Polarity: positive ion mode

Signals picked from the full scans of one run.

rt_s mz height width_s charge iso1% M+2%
655 129.953 7.9e3 40 - - -
655 155.989 5.9e3 7 - - -
655 157.466 4.1e3 12 - - -
656 145.957 5.8e3 15 - - -
656 261.898 6.0e3 6 - - -
656 277.870 5.6e3 4 - - -
656 193.928 4.1e3 28 - - -
657 234.946 8.1e3 16 - - -
657 246.864 4.5e3 2 - - -
657 155.991 6.1e3 6 - - -
657 114.966 1.4e4 38 - - -
657 336.908 4.5e3 28 - - -
659 287.888 2.3e4 24 - - -
659 247.891 4.5e3 2 - - -
659 72.938 4.5e3 48 - - -
659 246.861 4.4e3 5 - - -
659 202.997 4.3e3 22 - - -
660 334.871 7.6e3 17 - - -
660 295.881 4.6e3 23 - - -
660 316.050 2.8e4 1 1 9 -
660 88.951 2.7e4 2 - - -
660 198.938 1.7e4 1 - - -
660 131.084 1.4e4 2 - - -
660 220.872 1.2e4 2 - - -
660 100.110 1.2e4 1 - - -
660 77.037 1.1e4 1 - - -
660 231.905 1.0e4 1 - - -
660 200.995 1.4e4 30 - - -
660 236.942 1.1e4 6 - - -
660 273.951 9.8e3 10 - - -
661 323.882 4.9e3 3 - - -
661 258.883 1.0e4 2 - - -
661 259.892 9.5e3 4 - - -
661 165.046 4.3e3 2 - - -
662 145.955 4.8e3 21 - - -
663 247.894 4.9e3 5 - - -
663 146.975 4.9e3 4 - - -
663 258.887 9.1e3 3 - - -
664 142.964 1.3e4 6 - - -
665 185.117 5.4e3 3 - - -
665 142.973 1.4e4 6 - - -
665 259.895 8.6e3 5 - - -
667 305.900 5.4e3 30 - - -
667 155.980 4.6e3 4 - - -
668 232.930 4.2e3 3 - - -
668 355.040 4.6e3 21 - - -
668 260.922 5.0e3 5 - - -
670 236.942 8.0e3 5 - - -
670 247.891 4.8e3 8 - - -
670 247.894 4.8e3 13 - - -
671 259.895 6.4e3 3 - - -
671 155.977 5.2e3 3 - - -
672 232.927 4.9e3 4 - - -
672 236.070 2.8e4 4 - - -
673 165.047 5.1e3 13 2 19 -
674 276.899 5.4e3 3 - - -
675 259.895 5.3e3 2 - - -
675 260.922 4.7e3 10 - - -
676 232.927 4.8e3 3 - - -
677 259.892 4.8e3 9 - - -
680 237.074 4.1e3 2 - - -
682 273.951 1.3e4 26 - - -
683 232.930 5.0e3 3 - - -
685 236.939 7.7e3 10 - - -
686 218.974 4.9e3 9 - - -
686 260.922 4.6e3 3 - - -
687 231.907 4.5e3 8 - - -
687 261.898 4.1e3 8 - - -
688 272.933 4.4e3 8 - - -
689 112.978 4.9e3 3 - - -
690 88.951 2.9e4 1 - - -
690 198.939 1.8e4 1 - - -
690 100.110 1.2e4 1 - - -
690 220.872 1.2e4 1 - - -
690 350.829 9.9e3 1 - - -
690 229.140 4.8e3 18 - - -
690 273.955 1.3e4 8 - - -
692 271.916 9.4e3 26 - - -
692 165.047 5.7e3 18 - - -
692 257.975 5.3e3 22 - - -
692 232.930 5.4e3 4 - - -
694 112.977 4.9e3 2 - - -
694 232.927 5.8e3 1 - - -
694 137.968 4.1e3 2 - - -
694 273.951 1.3e4 4 - - -
694 220.166 4.2e3 14 - - -
695 237.074 4.4e3 2 - - -
695 219.896 4.5e3 10 - - -
696 236.939 6.7e3 3 - - -
697 232.927 5.8e3 5 - - -
697 218.974 4.4e3 6 - - -
698 220.169 4.2e3 3 - - -
699 272.933 4.3e3 5 - - -
699 126.990 4.2e3 15 - - -
700 156.043 5.5e3 3 - - -
700 273.955 1.4e4 3 - - -
700 257.975 6.0e3 11 - - -
700 236.939 7.4e3 2 - - -
701 273.951 1.3e4 6 - - -
701 237.071 4.3e3 4 - - -
702 112.977 4.7e3 8 - - -
702 272.933 4.4e3 14 - - -
703 220.023 5.5e3 29 - - -
704 220.169 4.2e3 2 - - -
704 273.955 1.4e4 4 - - -
705 232.927 5.8e3 5 - - -
706 237.074 4.7e3 8 - - -
706 145.005 4.1e3 3 - - -
708 220.023 5.3e3 3 - - -
708 236.939 6.8e3 8 - - -
710 273.955 1.4e4 4 - - -
711 145.000 4.1e3 16 - - -
711 237.074 4.6e3 7 - - -
712 236.942 7.0e3 4 - - -
713 273.951 1.3e4 4 - - -
717 272.933 4.3e3 3 - - -
